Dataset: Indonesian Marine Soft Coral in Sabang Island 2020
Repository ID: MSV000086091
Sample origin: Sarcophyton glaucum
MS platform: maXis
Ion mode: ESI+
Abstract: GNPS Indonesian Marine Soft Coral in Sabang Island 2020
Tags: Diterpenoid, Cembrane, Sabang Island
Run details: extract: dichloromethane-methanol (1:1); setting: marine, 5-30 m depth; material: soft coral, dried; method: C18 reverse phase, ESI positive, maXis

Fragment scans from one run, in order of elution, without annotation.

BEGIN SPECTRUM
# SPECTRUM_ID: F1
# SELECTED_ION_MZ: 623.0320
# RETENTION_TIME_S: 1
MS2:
mz:623.0317 int:100
mz:540.0040 int:80
mz:477.9858 int:32
mz:558.0156 int:28
mz:475.9895 int:19
mz:393.9636 int:19
mz:455.9825 int:16
mz:415.9669 int:13
mz:413.9709 int:12
mz:331.9442 int:10
mz:541.0076 int:10
mz:351.9510 int:7
mz:289.9323 int:6
mz:457.9783 int:6
mz:290.9165 int:5
mz:353.9472 int:4
mz:269.9245 int:4
END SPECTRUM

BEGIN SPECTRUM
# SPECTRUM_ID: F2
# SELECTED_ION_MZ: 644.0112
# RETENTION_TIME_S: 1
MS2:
mz:644.0102 int:100
mz:325.2061 int:91
mz:327.2209 int:65
mz:339.1821 int:37
mz:326.2071 int:31
mz:602.0194 int:29
mz:341.1989 int:25
mz:328.2217 int:23
mz:343.2129 int:18
mz:340.1871 int:13
mz:329.2385 int:8
mz:622.0201 int:8
mz:359.1827 int:8
mz:342.2007 int:6
mz:341.1683 int:6
mz:345.2317 int:5
mz:637.9751 int:5
mz:438.8170 int:5
mz:321.1248 int:5
mz:602.2420 int:5
END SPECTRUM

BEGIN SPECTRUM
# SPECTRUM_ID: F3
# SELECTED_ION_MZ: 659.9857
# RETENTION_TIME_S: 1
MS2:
mz:341.1981 int:100
mz:343.2116 int:41
mz:339.1850 int:29
mz:355.1777 int:26
mz:342.2018 int:18
mz:344.2218 int:17
mz:357.1923 int:15
mz:602.0270 int:13
mz:345.2349 int:11
mz:340.1885 int:10
mz:325.2040 int:8
mz:353.1649 int:7
mz:359.2159 int:6
mz:327.2258 int:6
mz:358.1938 int:6
mz:90.9472 int:4
mz:189.0124 int:4
END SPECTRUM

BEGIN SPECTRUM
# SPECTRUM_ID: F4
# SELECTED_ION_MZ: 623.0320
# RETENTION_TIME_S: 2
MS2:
mz:623.0314 int:100
mz:540.0043 int:81
mz:477.9864 int:31
mz:558.0156 int:25
mz:475.9910 int:17
mz:393.9641 int:17
mz:455.9837 int:14
mz:413.9699 int:12
mz:415.9672 int:11
mz:541.0081 int:9
mz:331.9447 int:9
mz:351.9518 int:7
mz:289.9308 int:5
mz:457.9786 int:4
mz:353.9474 int:4
END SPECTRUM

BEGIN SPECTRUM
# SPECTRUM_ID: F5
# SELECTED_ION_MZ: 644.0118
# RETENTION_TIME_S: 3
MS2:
mz:325.2030 int:100
mz:644.0113 int:91
mz:327.2185 int:73
mz:602.0192 int:43
mz:339.1850 int:33
mz:326.2054 int:24
mz:341.1978 int:21
mz:328.2224 int:18
mz:342.2025 int:16
mz:343.2173 int:10
mz:622.0260 int:10
mz:603.0309 int:10
mz:340.1855 int:9
mz:517.9991 int:7
mz:329.2310 int:6
mz:344.2208 int:6
mz:357.2021 int:6
mz:562.0064 int:5
mz:455.9815 int:4
END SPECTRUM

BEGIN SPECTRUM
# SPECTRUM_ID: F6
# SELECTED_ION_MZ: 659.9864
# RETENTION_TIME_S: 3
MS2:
mz:341.1994 int:100
mz:343.2132 int:47
mz:355.1809 int:32
mz:339.1818 int:16
mz:342.2046 int:15
mz:357.1929 int:15
mz:344.2206 int:12
mz:356.1838 int:12
mz:345.2307 int:9
mz:602.0204 int:8
mz:622.0269 int:7
mz:340.1873 int:7
mz:325.2004 int:7
mz:326.2180 int:6
mz:175.0877 int:6
mz:214.9022 int:6
mz:361.2323 int:5
mz:282.8912 int:5
mz:359.2130 int:5
mz:327.2195 int:5
mz:503.1244 int:4
mz:354.1680 int:4
END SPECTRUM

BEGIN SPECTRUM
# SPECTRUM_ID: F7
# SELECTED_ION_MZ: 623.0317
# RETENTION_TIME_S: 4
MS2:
mz:623.0316 int:100
mz:540.0043 int:83
mz:477.9863 int:31
mz:558.0160 int:27
mz:393.9636 int:18
mz:475.9899 int:16
mz:455.9830 int:14
mz:413.9716 int:13
mz:415.9657 int:11
mz:541.0065 int:11
mz:331.9442 int:9
mz:351.9522 int:7
mz:457.9785 int:5
mz:289.9309 int:5
mz:478.9840 int:4
mz:559.0173 int:4
mz:290.9148 int:4
END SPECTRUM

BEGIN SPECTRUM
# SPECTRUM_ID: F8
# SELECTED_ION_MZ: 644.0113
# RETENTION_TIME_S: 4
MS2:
mz:325.2031 int:100
mz:644.0121 int:74
mz:327.2162 int:53
mz:326.2092 int:44
mz:341.1992 int:30
mz:339.1844 int:23
mz:602.0208 int:20
mz:343.2156 int:15
mz:342.2040 int:9
mz:340.1854 int:8
mz:329.2295 int:6
mz:622.0181 int:5
mz:603.0266 int:5
mz:608.0353 int:5
mz:328.2144 int:4
mz:325.1557 int:4
mz:516.8202 int:4
END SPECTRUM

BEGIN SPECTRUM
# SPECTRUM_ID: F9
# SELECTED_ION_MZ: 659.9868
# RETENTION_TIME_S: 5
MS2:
mz:341.1975 int:100
mz:343.2155 int:69
mz:342.2006 int:36
mz:355.1819 int:34
mz:357.1989 int:25
mz:339.1809 int:24
mz:344.2238 int:23
mz:325.2034 int:16
mz:602.0191 int:15
mz:343.1777 int:15
mz:345.2320 int:14
mz:340.1871 int:12
mz:622.0261 int:11
mz:361.2295 int:10
mz:356.1893 int:8
mz:353.2001 int:7
mz:357.2349 int:7
mz:383.2242 int:6
mz:353.1659 int:6
mz:623.0361 int:6
mz:544.9874 int:6
mz:357.1474 int:5
END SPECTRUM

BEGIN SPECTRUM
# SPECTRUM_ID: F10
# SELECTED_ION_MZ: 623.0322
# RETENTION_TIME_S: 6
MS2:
mz:623.0317 int:100
mz:540.0039 int:84
mz:477.9855 int:33
mz:558.0158 int:27
mz:393.9638 int:19
mz:475.9901 int:17
mz:455.9828 int:17
mz:415.9666 int:13
mz:413.9701 int:11
mz:331.9447 int:10
mz:541.0062 int:9
mz:351.9510 int:8
mz:457.9796 int:5
mz:289.9319 int:5
mz:353.9469 int:5
mz:373.9570 int:4
END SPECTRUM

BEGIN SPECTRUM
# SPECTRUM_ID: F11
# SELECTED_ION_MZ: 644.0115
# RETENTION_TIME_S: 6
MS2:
mz:325.2030 int:100
mz:644.0124 int:70
mz:327.2211 int:46
mz:339.1848 int:43
mz:341.2021 int:33
mz:602.0346 int:19
mz:328.2256 int:18
mz:343.2135 int:17
mz:603.0245 int:17
mz:326.2096 int:16
mz:340.1821 int:13
mz:622.0225 int:12
mz:357.1927 int:8
mz:323.1897 int:6
mz:344.2245 int:6
mz:168.9159 int:5
mz:329.2318 int:5
mz:521.4034 int:5
mz:327.1867 int:5
mz:325.1550 int:5
mz:518.0010 int:4
mz:439.4712 int:4
END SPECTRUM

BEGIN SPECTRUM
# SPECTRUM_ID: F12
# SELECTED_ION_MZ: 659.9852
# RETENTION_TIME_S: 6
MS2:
mz:341.1982 int:100
mz:343.2156 int:77
mz:339.1861 int:30
mz:355.1805 int:27
mz:325.2080 int:26
mz:342.2042 int:24
mz:340.1891 int:22
mz:357.1950 int:18
mz:345.2297 int:16
mz:356.1804 int:14
mz:327.2214 int:9
mz:602.0096 int:7
mz:326.2096 int:5
mz:454.4596 int:5
mz:508.8532 int:5
mz:359.2450 int:5
END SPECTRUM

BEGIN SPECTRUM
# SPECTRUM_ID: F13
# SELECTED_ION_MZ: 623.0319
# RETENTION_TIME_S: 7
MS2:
mz:623.0313 int:100
mz:540.0043 int:85
mz:477.9860 int:34
mz:558.0153 int:29
mz:393.9634 int:19
mz:455.9826 int:18
mz:475.9897 int:18
mz:415.9661 int:13
mz:413.9713 int:12
mz:331.9443 int:10
mz:541.0050 int:10
mz:351.9515 int:7
mz:289.9327 int:7
mz:457.9804 int:5
mz:353.9469 int:5
mz:373.9585 int:4
mz:269.9237 int:4
END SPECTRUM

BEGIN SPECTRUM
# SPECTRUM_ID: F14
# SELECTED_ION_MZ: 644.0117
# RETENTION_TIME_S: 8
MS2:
mz:325.2046 int:100
mz:644.0099 int:73
mz:327.2183 int:40
mz:341.1974 int:36
mz:326.2077 int:25
mz:328.2220 int:24
mz:339.1835 int:20
mz:602.0220 int:13
mz:342.2056 int:9
mz:622.0372 int:9
mz:340.1852 int:8
mz:517.9939 int:6
mz:538.0130 int:6
mz:323.1887 int:5
mz:329.2452 int:5
mz:540.0076 int:4
mz:603.0258 int:3
END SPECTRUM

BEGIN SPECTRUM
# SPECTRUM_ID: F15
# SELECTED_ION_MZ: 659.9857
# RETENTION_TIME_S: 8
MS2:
mz:341.1992 int:100
mz:343.2131 int:51
mz:339.1832 int:35
mz:355.1788 int:34
mz:342.2044 int:22
mz:340.1881 int:11
mz:325.2058 int:11
mz:344.2177 int:10
mz:357.1924 int:8
mz:345.2299 int:7
mz:622.0174 int:6
mz:344.1852 int:6
mz:387.1780 int:5
mz:327.2149 int:5
mz:602.0060 int:4
END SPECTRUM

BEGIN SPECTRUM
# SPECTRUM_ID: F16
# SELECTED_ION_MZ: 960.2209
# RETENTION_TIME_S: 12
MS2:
mz:644.0117 int:100
mz:339.1837 int:69
mz:341.1989 int:61
mz:342.2045 int:21
mz:340.1862 int:14
mz:343.2136 int:13
mz:645.0147 int:12
mz:337.1622 int:5
mz:357.1925 int:4
mz:622.0317 int:4
mz:646.0234 int:3
mz:359.2125 int:3
mz:344.2249 int:3
mz:261.9911 int:2
mz:260.9909 int:2
END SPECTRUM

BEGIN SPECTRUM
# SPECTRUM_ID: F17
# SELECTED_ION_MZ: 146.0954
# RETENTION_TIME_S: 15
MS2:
mz:146.0951 int:100
mz:144.0790 int:74
mz:102.0643 int:12
mz:128.0474 int:11
mz:87.0150 int:7
mz:85.0596 int:6
mz:129.0527 int:4
mz:84.0502 int:4
mz:86.0334 int:3
mz:62.9184 int:3
mz:84.0153 int:3
mz:114.0317 int:3
mz:101.0212 int:2
mz:99.0161 int:2
mz:98.0305 int:2
mz:82.0356 int:2
mz:137.9069 int:2
mz:98.0670 int:2
mz:104.0798 int:2
END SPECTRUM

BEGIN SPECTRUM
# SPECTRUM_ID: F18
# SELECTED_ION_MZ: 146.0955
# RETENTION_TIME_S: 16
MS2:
mz:146.0948 int:100
mz:144.0792 int:75
mz:102.0648 int:19
mz:128.0468 int:16
mz:87.0155 int:14
mz:84.0514 int:10
mz:82.0349 int:8
mz:129.0552 int:6
mz:84.0128 int:5
mz:86.0303 int:4
mz:137.9052 int:4
mz:98.9755 int:4
mz:121.9281 int:4
mz:93.0466 int:3
mz:60.0501 int:3
mz:92.0201 int:3
mz:96.9807 int:3
mz:101.0199 int:3
END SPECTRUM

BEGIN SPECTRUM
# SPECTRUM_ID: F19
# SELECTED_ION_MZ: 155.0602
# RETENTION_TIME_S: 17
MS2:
mz:109.0500 int:100
mz:110.0576 int:61
mz:155.0603 int:41
mz:95.0328 int:21
mz:137.0481 int:10
mz:111.0635 int:7
mz:68.0183 int:4
END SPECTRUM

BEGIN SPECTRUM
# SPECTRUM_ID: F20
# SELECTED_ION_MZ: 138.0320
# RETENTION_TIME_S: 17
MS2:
mz:138.0321 int:100
mz:94.0372 int:58
mz:92.0213 int:43
mz:78.0034 int:18
mz:93.0286 int:17
mz:110.0340 int:11
mz:96.0168 int:10
mz:79.0122 int:8
mz:65.0069 int:5
mz:119.0102 int:5
mz:110.0092 int:4
mz:95.0384 int:3
mz:125.0227 int:3
mz:109.0133 int:3
mz:80.0170 int:2
mz:111.0364 int:1
mz:136.0148 int:1
mz:91.9946 int:1
mz:81.0171 int:1
mz:117.9640 int:1
END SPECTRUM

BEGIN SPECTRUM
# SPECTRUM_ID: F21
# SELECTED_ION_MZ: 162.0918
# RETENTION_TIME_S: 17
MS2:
mz:162.0919 int:100
mz:144.0583 int:81
mz:116.0809 int:38
mz:102.0649 int:27
mz:143.0496 int:23
mz:160.0760 int:23
mz:114.0645 int:21
mz:103.0126 int:13
mz:118.0386 int:11
mz:117.0468 int:8
mz:160.1108 int:8
mz:85.0592 int:7
mz:58.0341 int:7
mz:84.0523 int:7
mz:155.0387 int:6
mz:91.0254 int:6
mz:70.0331 int:6
mz:132.0582 int:6
mz:117.0864 int:5
mz:130.0625 int:4
mz:86.0322 int:4
mz:115.0315 int:4
END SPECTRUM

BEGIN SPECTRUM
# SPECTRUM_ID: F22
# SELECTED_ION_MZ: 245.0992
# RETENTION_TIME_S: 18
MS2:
mz:186.0816 int:100
mz:245.0992 int:45
mz:230.0743 int:35
mz:184.0655 int:28
mz:137.0483 int:25
mz:150.0564 int:24
mz:127.0258 int:11
mz:187.0825 int:10
mz:151.0664 int:9
mz:163.0668 int:8
mz:112.0251 int:8
mz:209.0748 int:8
mz:138.0532 int:6
mz:155.0564 int:6
mz:144.0612 int:6
mz:199.0886 int:5
mz:183.0588 int:5
mz:153.0459 int:5
mz:169.0536 int:5
mz:166.0514 int:4
mz:157.0513 int:4
mz:139.0631 int:4
END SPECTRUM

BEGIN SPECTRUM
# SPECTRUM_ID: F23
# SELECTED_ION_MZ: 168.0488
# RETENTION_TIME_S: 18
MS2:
mz:168.0489 int:100
mz:121.0634 int:93
mz:84.9302 int:47
mz:120.0565 int:36
mz:166.0650 int:29
mz:109.0502 int:17
mz:110.0568 int:16
mz:107.0487 int:12
mz:122.0713 int:11
mz:103.0259 int:10
mz:94.0377 int:9
mz:148.0555 int:9
mz:149.0521 int:7
mz:91.0272 int:7
mz:106.0374 int:7
mz:99.9989 int:6
mz:93.0282 int:5
mz:124.0586 int:5
mz:152.0564 int:5
mz:151.0429 int:5
END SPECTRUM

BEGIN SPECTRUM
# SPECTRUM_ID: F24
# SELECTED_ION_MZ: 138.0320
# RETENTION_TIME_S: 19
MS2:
mz:138.0320 int:100
mz:94.0371 int:56
mz:92.0214 int:45
mz:93.0290 int:18
mz:110.0338 int:16
mz:78.0036 int:15
mz:79.0115 int:8
mz:96.0167 int:7
mz:65.0063 int:5
mz:66.0011 int:3
mz:125.0225 int:3
mz:136.0165 int:3
mz:119.0088 int:3
mz:111.0371 int:2
mz:136.0406 int:2
mz:95.0390 int:2
mz:67.0247 int:2
mz:97.0210 int:2
mz:110.0083 int:2
mz:123.0303 int:1
mz:105.0433 int:1
mz:106.0117 int:1
END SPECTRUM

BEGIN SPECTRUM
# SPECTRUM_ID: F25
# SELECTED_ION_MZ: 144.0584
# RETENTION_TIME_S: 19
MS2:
mz:144.0574 int:100
mz:115.0287 int:71
mz:117.0393 int:34
mz:91.0261 int:33
mz:116.0342 int:18
mz:142.0420 int:15
mz:128.0297 int:15
mz:103.0267 int:12
mz:127.0318 int:9
mz:118.0388 int:8
mz:89.0100 int:4
mz:129.0308 int:4
mz:102.0200 int:4
mz:73.0456 int:3
mz:134.0398 int:3
mz:105.9754 int:3
mz:113.0018 int:2
mz:97.0493 int:2
mz:60.9567 int:2
mz:103.9821 int:2
mz:134.0653 int:2
mz:98.0321 int:2
END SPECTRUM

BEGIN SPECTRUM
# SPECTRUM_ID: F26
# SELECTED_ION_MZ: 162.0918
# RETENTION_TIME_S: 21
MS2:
mz:162.0921 int:100
mz:144.0573 int:61
mz:102.0640 int:31
mz:143.0494 int:29
mz:116.0836 int:20
mz:117.0441 int:16
mz:160.0764 int:15
mz:103.0095 int:11
mz:145.0602 int:9
mz:115.0280 int:8
mz:91.0260 int:7
mz:119.8921 int:7
mz:60.9976 int:6
mz:117.0799 int:5
mz:105.0262 int:5
mz:105.0475 int:5
mz:118.0332 int:4
END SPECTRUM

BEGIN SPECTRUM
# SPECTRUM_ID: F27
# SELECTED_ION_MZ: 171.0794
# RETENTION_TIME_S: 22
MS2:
mz:144.0580 int:100
mz:143.0518 int:21
mz:90.8746 int:18
mz:169.0565 int:9
mz:130.0412 int:7
mz:100.0023 int:6
mz:98.9768 int:6
mz:93.0420 int:6
mz:87.9849 int:6
mz:90.9491 int:5
mz:114.0684 int:5
mz:108.9606 int:5
mz:121.9922 int:4
mz:90.0636 int:4
END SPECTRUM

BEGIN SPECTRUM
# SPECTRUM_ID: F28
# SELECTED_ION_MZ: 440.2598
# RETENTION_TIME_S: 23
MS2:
mz:438.2791 int:100
mz:440.2583 int:37
mz:406.2520 int:19
mz:177.0697 int:10
mz:147.0571 int:10
mz:437.2084 int:10
mz:149.0736 int:10
mz:161.0742 int:10
mz:159.0615 int:9
mz:394.2540 int:9
mz:119.0614 int:9
mz:131.0597 int:8
mz:301.1335 int:7
mz:437.2664 int:7
mz:145.0785 int:7
mz:392.2410 int:7
mz:135.0542 int:7
mz:175.0935 int:7
mz:408.2632 int:7
mz:421.1776 int:7
mz:153.0700 int:7
mz:255.1233 int:6
END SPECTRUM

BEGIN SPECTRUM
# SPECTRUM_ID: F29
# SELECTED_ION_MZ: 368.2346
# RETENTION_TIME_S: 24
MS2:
mz:368.2348 int:100
mz:121.0398 int:10
mz:119.0608 int:10
mz:149.0745 int:10
mz:123.0554 int:10
mz:147.0581 int:9
mz:143.0652 int:8
mz:137.0366 int:8
mz:161.0744 int:8
mz:109.0379 int:7
mz:133.0784 int:7
mz:131.0616 int:7
mz:95.0589 int:7
mz:135.0569 int:7
mz:93.0408 int:7
mz:125.0715 int:7
mz:171.0958 int:7
mz:175.0927 int:6
mz:139.0529 int:6
mz:99.0173 int:6
mz:159.0941 int:6
mz:157.0807 int:6
END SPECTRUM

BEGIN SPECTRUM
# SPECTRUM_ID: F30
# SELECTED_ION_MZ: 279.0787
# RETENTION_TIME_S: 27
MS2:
mz:124.0626 int:100
mz:108.0182 int:58
mz:204.0264 int:48
mz:155.9901 int:44
mz:186.0145 int:33
mz:92.0214 int:31
mz:213.0968 int:20
mz:279.0779 int:12
mz:122.0468 int:10
mz:125.0653 int:7
mz:95.0329 int:5
mz:205.0297 int:4
mz:214.1008 int:3
mz:110.0338 int:3
mz:109.0213 int:3
mz:65.0069 int:3
mz:156.9943 int:3
mz:93.0265 int:3
mz:123.0540 int:2
mz:80.0201 int:2
mz:125.0486 int:2
mz:196.0694 int:2
END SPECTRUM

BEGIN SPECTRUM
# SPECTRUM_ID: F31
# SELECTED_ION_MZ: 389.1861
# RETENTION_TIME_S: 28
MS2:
mz:389.1854 int:100
mz:387.1720 int:31
mz:371.1743 int:10
mz:133.0747 int:8
mz:107.0588 int:7
mz:372.1750 int:7
mz:161.0782 int:6
mz:155.0629 int:6
mz:373.1887 int:6
mz:135.0567 int:6
mz:143.0597 int:5
mz:215.1288 int:5
mz:179.0882 int:5
mz:121.0751 int:5
mz:81.0403 int:5
mz:213.0759 int:5
mz:145.0778 int:5
mz:181.0839 int:5
mz:109.0385 int:4
mz:341.1666 int:4
mz:372.2486 int:4
mz:121.0431 int:4
END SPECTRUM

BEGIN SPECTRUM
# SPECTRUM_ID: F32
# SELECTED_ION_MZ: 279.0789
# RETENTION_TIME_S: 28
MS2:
mz:124.0624 int:100
mz:108.0181 int:60
mz:204.0267 int:45
mz:155.9906 int:44
mz:186.0148 int:28
mz:92.0212 int:26
mz:213.0980 int:23
mz:122.0460 int:14
mz:279.0818 int:9
mz:95.0330 int:5
mz:205.0280 int:5
mz:110.0336 int:5
mz:125.0659 int:5
mz:65.0068 int:4
mz:93.0252 int:4
mz:109.0221 int:4
mz:125.0462 int:3
mz:135.0570 int:3
mz:214.0990 int:2
mz:156.9934 int:2
mz:187.0177 int:2
END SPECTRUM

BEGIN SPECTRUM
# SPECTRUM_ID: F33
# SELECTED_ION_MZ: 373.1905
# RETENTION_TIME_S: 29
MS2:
mz:373.1909 int:100
mz:371.1743 int:9
mz:157.0807 int:7
mz:119.0586 int:7
mz:355.1785 int:6
mz:175.0537 int:6
mz:181.0784 int:6
mz:147.0961 int:5
mz:131.0618 int:5
mz:159.0934 int:4
mz:147.0594 int:4
mz:107.0238 int:4
mz:173.0792 int:4
mz:149.0754 int:4
mz:169.0850 int:4
mz:105.0442 int:4
mz:117.0468 int:4
mz:132.0663 int:3
mz:253.1453 int:3
mz:125.0712 int:3
mz:197.1125 int:3
mz:170.0861 int:3
END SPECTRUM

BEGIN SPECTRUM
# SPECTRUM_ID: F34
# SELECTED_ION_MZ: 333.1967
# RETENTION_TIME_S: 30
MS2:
mz:135.0571 int:100
mz:161.0753 int:77
mz:133.0770 int:75
mz:105.0436 int:73
mz:107.0592 int:67
mz:157.0795 int:66
mz:175.0923 int:66
mz:131.0623 int:65
mz:119.0604 int:56
mz:145.0787 int:55
mz:159.0966 int:54
mz:173.0767 int:52
mz:147.0589 int:52
mz:149.0752 int:50
mz:171.0980 int:49
mz:109.0389 int:47
mz:127.0508 int:46
mz:147.0952 int:45
mz:169.0796 int:42
mz:93.0415 int:41
mz:159.0606 int:38
mz:199.0943 int:37
END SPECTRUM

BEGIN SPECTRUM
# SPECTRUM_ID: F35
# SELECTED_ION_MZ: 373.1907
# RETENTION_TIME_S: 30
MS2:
mz:373.1911 int:100
mz:371.1724 int:8
mz:175.0555 int:8
mz:107.0588 int:7
mz:159.0959 int:7
mz:197.1124 int:6
mz:147.0575 int:5
mz:155.0642 int:5
mz:119.0604 int:4
mz:173.0743 int:4
mz:358.2337 int:4
mz:189.1073 int:4
mz:171.0951 int:4
mz:225.1462 int:4
mz:163.0532 int:3
mz:161.0736 int:3
mz:183.0993 int:3
mz:187.0589 int:3
mz:135.0182 int:3
mz:355.1757 int:3
mz:201.0746 int:3
mz:109.0378 int:3
END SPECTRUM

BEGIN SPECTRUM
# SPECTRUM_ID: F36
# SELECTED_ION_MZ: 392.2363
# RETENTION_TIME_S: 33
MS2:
mz:346.1917 int:100
mz:162.0458 int:24
mz:332.2120 int:24
mz:147.0591 int:23
mz:392.2335 int:22
mz:119.0613 int:19
mz:175.0583 int:19
mz:347.1917 int:18
mz:133.0778 int:17
mz:176.0613 int:17
mz:145.0804 int:17
mz:131.0624 int:16
mz:390.1889 int:14
mz:107.0596 int:14
mz:163.0528 int:14
mz:189.0724 int:13
mz:215.0892 int:13
mz:105.0429 int:13
mz:187.0560 int:13
mz:203.0912 int:12
mz:390.2726 int:12
mz:93.0422 int:12
END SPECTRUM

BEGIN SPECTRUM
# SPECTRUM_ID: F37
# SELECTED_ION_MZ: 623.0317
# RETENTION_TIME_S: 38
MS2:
mz:623.0317 int:100
mz:540.0045 int:77
mz:477.9855 int:30
mz:558.0152 int:27
mz:393.9642 int:17
mz:475.9903 int:16
mz:455.9833 int:15
mz:413.9708 int:12
mz:415.9669 int:11
mz:541.0073 int:9
mz:331.9443 int:8
mz:351.9517 int:6
mz:289.9323 int:6
mz:457.9780 int:5
mz:353.9476 int:5
mz:478.9843 int:4
END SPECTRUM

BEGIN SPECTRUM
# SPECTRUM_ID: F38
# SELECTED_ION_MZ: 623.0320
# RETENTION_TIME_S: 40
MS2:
mz:623.0317 int:100
mz:540.0039 int:87
mz:477.9857 int:31
mz:558.0146 int:28
mz:393.9632 int:21
mz:475.9896 int:19
mz:455.9827 int:15
mz:415.9670 int:13
mz:413.9709 int:13
mz:331.9447 int:11
mz:541.0077 int:10
mz:351.9519 int:7
mz:289.9320 int:6
mz:457.9807 int:5
mz:353.9456 int:4
mz:269.9247 int:4
END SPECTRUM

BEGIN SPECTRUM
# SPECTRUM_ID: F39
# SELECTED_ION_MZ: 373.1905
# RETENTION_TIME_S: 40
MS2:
mz:373.1908 int:100
mz:371.1772 int:57
mz:355.1838 int:10
mz:131.0621 int:6
mz:159.0602 int:6
mz:357.1610 int:6
mz:119.0587 int:5
mz:107.0629 int:4
mz:161.0746 int:4
mz:145.0793 int:4
mz:337.1746 int:3
mz:177.0598 int:3
mz:163.0540 int:3
mz:81.0399 int:3
mz:243.1194 int:3
mz:211.1301 int:3
mz:165.0538 int:3
mz:175.0908 int:3
mz:188.0759 int:3
mz:249.0978 int:3
mz:105.0484 int:2
mz:110.0436 int:2
END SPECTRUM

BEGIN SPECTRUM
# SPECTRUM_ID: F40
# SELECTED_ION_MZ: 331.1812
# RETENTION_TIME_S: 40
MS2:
mz:163.0540 int:100
mz:135.0571 int:60
mz:157.0793 int:54
mz:145.0795 int:49
mz:147.0593 int:49
mz:161.0757 int:46
mz:131.0610 int:45
mz:183.0982 int:42
mz:107.0596 int:39
mz:105.0427 int:38
mz:159.0953 int:38
mz:171.0963 int:36
mz:149.0746 int:36
mz:133.0774 int:36
mz:185.1142 int:36
mz:159.0613 int:36
mz:199.0942 int:36
mz:119.0597 int:33
mz:143.0625 int:31
mz:121.0409 int:28
mz:121.0770 int:27
mz:123.0556 int:27
END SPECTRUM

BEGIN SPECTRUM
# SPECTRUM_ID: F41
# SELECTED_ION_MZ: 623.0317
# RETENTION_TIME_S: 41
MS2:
mz:623.0323 int:100
mz:540.0039 int:85
mz:477.9867 int:32
mz:558.0153 int:25
mz:475.9891 int:19
mz:393.9632 int:17
mz:455.9829 int:16
mz:415.9668 int:12
mz:413.9713 int:11
mz:331.9440 int:9
mz:541.0067 int:8
mz:351.9518 int:7
mz:289.9305 int:6
mz:457.9799 int:5
mz:269.9237 int:5
mz:373.9582 int:4
mz:353.9468 int:4
END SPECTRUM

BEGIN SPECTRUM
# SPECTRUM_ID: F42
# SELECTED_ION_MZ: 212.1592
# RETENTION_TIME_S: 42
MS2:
mz:152.1219 int:100
mz:170.1338 int:41
mz:212.1584 int:40
mz:109.0741 int:10
mz:126.1035 int:7
mz:153.1258 int:7
mz:96.0537 int:6
mz:91.0284 int:6
mz:124.0895 int:6
mz:93.0417 int:6
mz:105.0439 int:5
mz:114.1027 int:5
mz:171.1343 int:4
mz:115.1100 int:4
mz:79.0257 int:3
mz:194.1492 int:3
mz:84.9316 int:3
mz:105.0169 int:3
mz:154.1270 int:3
mz:97.0384 int:3
mz:131.0578 int:3
mz:110.0701 int:3
END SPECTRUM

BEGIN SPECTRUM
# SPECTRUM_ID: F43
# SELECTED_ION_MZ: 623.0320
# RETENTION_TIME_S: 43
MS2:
mz:623.0317 int:100
mz:540.0042 int:83
mz:477.9855 int:30
mz:558.0146 int:26
mz:475.9902 int:18
mz:455.9830 int:17
mz:393.9636 int:15
mz:415.9664 int:11
mz:413.9708 int:10
mz:331.9440 int:8
mz:541.0059 int:8
mz:351.9511 int:7
mz:289.9327 int:5
mz:457.9785 int:5
mz:559.0188 int:4
mz:478.9798 int:4
mz:353.9472 int:4
END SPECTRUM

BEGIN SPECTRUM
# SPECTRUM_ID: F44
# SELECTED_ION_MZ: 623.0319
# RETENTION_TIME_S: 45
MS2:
mz:623.0315 int:100
mz:540.0038 int:85
mz:477.9860 int:29
mz:558.0150 int:25
mz:393.9633 int:18
mz:475.9889 int:17
mz:455.9838 int:15
mz:413.9709 int:11
mz:415.9672 int:11
mz:331.9434 int:10
mz:351.9515 int:8
mz:541.0057 int:8
mz:457.9801 int:5
mz:289.9309 int:5
mz:269.9246 int:4
mz:395.9594 int:4
mz:329.9479 int:4
END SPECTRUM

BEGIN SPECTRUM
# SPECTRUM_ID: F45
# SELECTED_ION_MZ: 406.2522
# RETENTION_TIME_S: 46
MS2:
mz:406.2496 int:100
mz:389.1863 int:70
mz:387.1668 int:61
mz:105.0441 int:56
mz:360.2510 int:44
mz:373.1532 int:43
mz:183.1017 int:40
mz:404.1693 int:39
mz:390.2571 int:38
mz:404.2758 int:37
mz:191.0863 int:31
mz:360.2043 int:31
mz:119.0603 int:31
mz:177.0704 int:30
mz:197.1155 int:30
mz:149.0744 int:30
mz:159.0608 int:30
mz:359.1754 int:28
mz:159.0961 int:28
mz:93.0424 int:27
mz:121.0777 int:27
mz:121.0422 int:27
END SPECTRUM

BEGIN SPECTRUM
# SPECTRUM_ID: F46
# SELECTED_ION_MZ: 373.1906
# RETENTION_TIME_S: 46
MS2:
mz:373.1907 int:100
mz:371.1753 int:30
mz:355.1777 int:9
mz:357.1957 int:7
mz:105.0431 int:5
mz:173.0760 int:5
mz:145.0785 int:5
mz:117.0439 int:4
mz:131.0632 int:4
mz:247.9188 int:4
mz:355.9457 int:4
mz:315.1461 int:4
mz:155.0662 int:4
mz:159.0628 int:4
mz:177.0703 int:3
mz:243.9243 int:3
mz:161.0407 int:3
mz:209.1149 int:3
mz:239.1319 int:3
mz:317.1329 int:3
mz:356.1805 int:3
mz:185.0731 int:3
END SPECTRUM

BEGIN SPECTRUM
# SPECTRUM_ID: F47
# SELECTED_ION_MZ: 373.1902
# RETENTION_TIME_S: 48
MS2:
mz:373.1898 int:100
mz:371.1718 int:21
mz:355.1760 int:9
mz:317.1266 int:8
mz:295.2660 int:8
mz:131.0628 int:8
mz:93.0434 int:7
mz:173.0765 int:6
mz:313.2761 int:6
mz:159.0965 int:5
mz:147.0587 int:4
mz:109.0412 int:4
mz:167.0908 int:4
mz:297.9812 int:3
mz:197.1122 int:3
mz:329.1198 int:3
mz:355.9516 int:3
mz:107.0592 int:3
mz:231.0884 int:3
mz:290.9133 int:3
mz:187.0925 int:3
mz:133.0771 int:3
END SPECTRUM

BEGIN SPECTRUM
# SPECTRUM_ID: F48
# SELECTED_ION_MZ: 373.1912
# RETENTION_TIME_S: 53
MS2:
mz:373.1902 int:100
mz:371.1739 int:44
mz:175.0927 int:9
mz:247.9189 int:7
mz:135.0560 int:6
mz:163.0905 int:6
mz:355.1769 int:6
mz:107.0584 int:6
mz:159.0587 int:5
mz:173.0780 int:5
mz:357.1615 int:5
mz:353.1678 int:4
mz:109.0391 int:4
mz:161.0763 int:4
mz:313.9342 int:4
mz:145.0789 int:4
mz:159.0968 int:4
mz:183.0965 int:4
mz:186.9448 int:4
mz:199.0978 int:4
mz:270.9645 int:4
mz:331.2184 int:4
END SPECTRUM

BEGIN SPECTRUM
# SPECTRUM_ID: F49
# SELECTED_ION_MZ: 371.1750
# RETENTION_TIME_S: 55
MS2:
mz:371.1748 int:100
mz:369.1598 int:6
mz:355.1773 int:5
mz:145.0783 int:5
mz:135.0584 int:4
mz:119.0600 int:4
mz:100.9431 int:4
mz:151.0918 int:4
mz:353.1603 int:4
mz:331.9426 int:4
mz:297.9783 int:3
mz:133.0775 int:3
mz:159.0603 int:3
mz:161.0745 int:3
mz:165.0686 int:3
mz:93.0390 int:3
mz:247.9173 int:3
mz:337.1721 int:3
mz:91.0257 int:3
mz:163.0527 int:3
mz:183.0986 int:3
mz:149.0744 int:3
END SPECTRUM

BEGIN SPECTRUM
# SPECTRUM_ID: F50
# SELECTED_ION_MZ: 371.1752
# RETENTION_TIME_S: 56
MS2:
mz:371.1736 int:100
mz:145.0775 int:8
mz:355.1803 int:7
mz:247.9147 int:6
mz:133.0774 int:6
mz:356.2526 int:6
mz:123.0569 int:5
mz:135.0609 int:4
mz:157.0808 int:4
mz:173.1099 int:4
mz:58.9293 int:4
mz:119.0653 int:4
mz:142.0521 int:4
mz:72.0136 int:4
mz:182.0932 int:4
mz:163.0553 int:4
mz:197.1140 int:4
mz:229.1061 int:4
mz:147.0589 int:3
mz:109.0395 int:3
mz:339.1502 int:3
mz:355.9456 int:3
END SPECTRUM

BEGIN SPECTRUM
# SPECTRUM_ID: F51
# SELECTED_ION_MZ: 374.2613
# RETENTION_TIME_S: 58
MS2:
mz:374.2613 int:100
mz:356.2516 int:11
mz:157.0784 int:10
mz:173.0760 int:8
mz:175.0918 int:8
mz:145.0795 int:6
mz:119.0601 int:6
mz:93.0422 int:6
mz:105.0440 int:6
mz:355.1841 int:6
mz:133.0774 int:5
mz:147.0590 int:5
mz:372.1759 int:5
mz:183.0960 int:5
mz:58.0336 int:5
mz:135.0582 int:5
mz:95.0585 int:5
mz:131.0642 int:5
mz:163.0547 int:5
mz:109.0395 int:4
mz:174.0730 int:4
mz:201.1081 int:4
END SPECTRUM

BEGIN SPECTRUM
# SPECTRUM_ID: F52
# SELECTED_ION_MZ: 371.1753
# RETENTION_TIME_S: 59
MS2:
mz:371.1733 int:100
mz:369.1978 int:10
mz:157.0776 int:9
mz:145.0792 int:8
mz:356.2508 int:7
mz:119.0597 int:7
mz:231.1223 int:7
mz:93.0441 int:7
mz:105.0441 int:7
mz:145.0428 int:7
mz:355.1750 int:7
mz:155.0653 int:6
mz:187.0959 int:6
mz:107.0609 int:6
mz:355.9434 int:6
mz:149.1101 int:6
mz:213.1136 int:6
mz:227.1268 int:6
mz:58.0340 int:5
mz:191.0919 int:5
mz:209.1153 int:5
mz:369.1602 int:5
END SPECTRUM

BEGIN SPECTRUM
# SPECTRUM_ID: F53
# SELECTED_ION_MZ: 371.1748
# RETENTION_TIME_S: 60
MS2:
mz:371.1757 int:100
mz:355.1773 int:6
mz:369.1618 int:5
mz:355.9481 int:4
mz:147.0948 int:4
mz:356.1877 int:4
mz:185.0759 int:4
mz:121.0389 int:4
mz:107.0619 int:4
mz:353.1588 int:3
mz:133.0809 int:3
mz:142.0555 int:3
mz:163.0586 int:3
mz:179.0906 int:3
mz:288.9705 int:3
mz:199.0959 int:3
mz:109.0379 int:3
mz:135.0585 int:3
mz:197.1146 int:2
mz:170.0867 int:2
mz:356.2494 int:2
mz:229.9060 int:2
END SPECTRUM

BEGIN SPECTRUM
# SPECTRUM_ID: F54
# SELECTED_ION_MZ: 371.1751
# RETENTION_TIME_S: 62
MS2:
mz:371.1747 int:100
mz:369.1628 int:11
mz:355.1794 int:10
mz:177.0727 int:10
mz:120.9508 int:9
mz:145.0801 int:9
mz:315.1536 int:8
mz:173.0780 int:8
mz:355.9453 int:7
mz:297.9828 int:7
mz:135.0581 int:7
mz:171.0976 int:7
mz:161.0744 int:7
mz:247.9248 int:7
mz:169.0846 int:6
mz:121.0781 int:6
mz:183.0938 int:6
mz:121.0391 int:6
mz:157.0761 int:6
mz:119.0602 int:6
mz:201.0751 int:6
mz:81.0413 int:5
END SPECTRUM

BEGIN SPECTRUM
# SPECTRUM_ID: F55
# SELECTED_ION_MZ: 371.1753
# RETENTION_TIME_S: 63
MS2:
mz:371.1736 int:100
mz:369.1612 int:13
mz:145.0787 int:12
mz:355.1768 int:7
mz:187.1339 int:6
mz:173.0781 int:6
mz:119.0600 int:6
mz:157.0801 int:6
mz:369.1972 int:6
mz:131.0607 int:5
mz:315.1449 int:5
mz:217.0265 int:5
mz:149.0717 int:5
mz:163.0548 int:5
mz:247.9236 int:4
mz:179.0675 int:4
mz:133.0780 int:4
mz:179.0870 int:4
mz:229.9109 int:4
mz:285.1625 int:4
mz:353.9523 int:4
mz:147.0988 int:4
END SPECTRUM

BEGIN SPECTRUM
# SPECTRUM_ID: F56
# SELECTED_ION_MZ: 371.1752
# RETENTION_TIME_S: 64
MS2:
mz:371.1750 int:100
mz:369.1566 int:12
mz:355.1774 int:10
mz:135.0571 int:7
mz:163.0934 int:6
mz:161.0748 int:5
mz:95.0201 int:5
mz:369.2001 int:5
mz:159.0953 int:4
mz:267.9279 int:4
mz:107.0563 int:4
mz:355.9503 int:4
mz:243.9255 int:4
mz:81.0388 int:4
mz:175.0897 int:4
mz:113.0322 int:4
mz:120.9526 int:4
mz:243.1175 int:4
mz:317.9860 int:4
mz:157.0812 int:4
mz:100.9438 int:4
mz:246.9035 int:3
END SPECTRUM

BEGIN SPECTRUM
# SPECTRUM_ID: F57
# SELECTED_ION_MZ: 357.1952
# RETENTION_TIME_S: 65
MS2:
mz:357.1948 int:100
mz:355.1796 int:30
mz:301.1333 int:19
mz:253.1780 int:17
mz:105.0430 int:13
mz:169.0787 int:13
mz:143.0617 int:12
mz:339.1821 int:12
mz:159.0984 int:11
mz:159.0604 int:11
mz:161.0758 int:10
mz:181.0772 int:10
mz:135.0576 int:9
mz:201.1170 int:9
mz:133.0779 int:8
mz:174.8789 int:8
mz:147.0952 int:7
mz:217.1042 int:7
mz:131.0636 int:7
mz:183.0948 int:7
mz:271.0811 int:7
mz:148.0948 int:7
END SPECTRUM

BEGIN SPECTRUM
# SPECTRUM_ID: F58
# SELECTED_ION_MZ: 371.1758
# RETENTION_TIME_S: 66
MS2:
mz:371.1745 int:100
mz:297.9785 int:10
mz:355.1759 int:9
mz:355.9507 int:7
mz:369.1577 int:6
mz:91.0250 int:6
mz:161.0743 int:6
mz:133.0745 int:5
mz:100.9440 int:5
mz:169.0804 int:5
mz:119.0575 int:4
mz:313.1328 int:4
mz:254.9111 int:4
mz:246.9053 int:4
mz:167.0591 int:4
mz:209.1339 int:4
mz:247.9216 int:4
mz:147.0579 int:3
mz:177.0719 int:3
mz:258.9552 int:3
mz:144.0654 int:3
mz:229.9102 int:3
END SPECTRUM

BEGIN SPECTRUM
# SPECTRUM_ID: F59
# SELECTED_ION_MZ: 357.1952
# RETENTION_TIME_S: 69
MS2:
mz:357.1945 int:100
mz:355.1775 int:26
mz:301.1305 int:11
mz:157.0804 int:9
mz:93.0385 int:8
mz:143.0641 int:7
mz:169.0790 int:7
mz:165.0712 int:7
mz:175.0909 int:7
mz:220.9213 int:6
mz:139.0509 int:6
mz:187.0960 int:5
mz:121.0767 int:5
mz:201.0690 int:5
mz:185.1125 int:5
mz:107.0618 int:5
mz:339.1822 int:5
mz:281.1006 int:4
mz:302.1367 int:4
mz:131.0592 int:4
mz:147.0595 int:4
mz:148.0624 int:4
END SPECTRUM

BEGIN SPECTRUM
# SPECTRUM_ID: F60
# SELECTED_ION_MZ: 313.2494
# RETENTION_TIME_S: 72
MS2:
mz:152.1218 int:100
mz:212.1594 int:99
mz:170.1345 int:79
mz:313.2481 int:58
mz:254.1981 int:35
mz:236.1866 int:30
mz:140.1207 int:25
mz:253.2148 int:20
mz:195.1305 int:18
mz:296.2209 int:17
mz:153.1237 int:13
mz:105.0429 int:11
mz:213.1600 int:11
mz:153.1060 int:10
mz:124.0886 int:10
mz:93.0423 int:9
mz:198.1436 int:8
mz:171.1367 int:8
mz:143.0629 int:7
mz:157.0800 int:7
mz:171.0937 int:6
mz:195.0980 int:6
END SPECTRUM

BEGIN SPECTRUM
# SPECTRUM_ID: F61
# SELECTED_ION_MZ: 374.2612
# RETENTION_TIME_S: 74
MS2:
mz:374.2622 int:100
mz:177.0717 int:64
mz:372.1793 int:36
mz:107.0596 int:29
mz:157.0789 int:28
mz:133.0786 int:23
mz:163.0559 int:21
mz:129.0434 int:21
mz:145.0786 int:21
mz:91.0259 int:20
mz:187.0903 int:19
mz:343.1834 int:18
mz:159.0945 int:17
mz:151.0536 int:16
mz:217.1117 int:16
mz:161.0744 int:16
mz:131.0612 int:16
mz:147.0599 int:16
mz:169.0826 int:16
mz:313.9325 int:15
mz:317.9863 int:15
mz:149.0388 int:15
END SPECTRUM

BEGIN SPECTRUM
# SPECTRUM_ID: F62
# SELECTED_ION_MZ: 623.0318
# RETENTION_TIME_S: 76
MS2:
mz:623.0325 int:100
mz:540.0043 int:86
mz:477.9854 int:31
mz:558.0152 int:26
mz:475.9901 int:20
mz:393.9635 int:20
mz:455.9830 int:17
mz:415.9670 int:12
mz:413.9715 int:11
mz:331.9451 int:11
mz:541.0068 int:9
mz:351.9506 int:8
mz:289.9322 int:6
mz:290.9162 int:4
mz:373.9577 int:4
mz:457.9759 int:4
mz:353.9468 int:4
END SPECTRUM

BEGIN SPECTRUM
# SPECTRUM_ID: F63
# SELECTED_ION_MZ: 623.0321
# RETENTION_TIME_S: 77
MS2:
mz:623.0314 int:100
mz:540.0037 int:84
mz:477.9855 int:31
mz:558.0153 int:28
mz:475.9901 int:20
mz:393.9629 int:20
mz:455.9836 int:16
mz:413.9712 int:13
mz:415.9661 int:11
mz:541.0069 int:10
mz:331.9453 int:9
mz:351.9512 int:7
mz:289.9323 int:6
mz:457.9788 int:5
mz:269.9233 int:4
mz:353.9478 int:4
mz:373.9580 int:4
mz:125.9672 int:4
mz:290.9148 int:4
mz:291.9286 int:4
END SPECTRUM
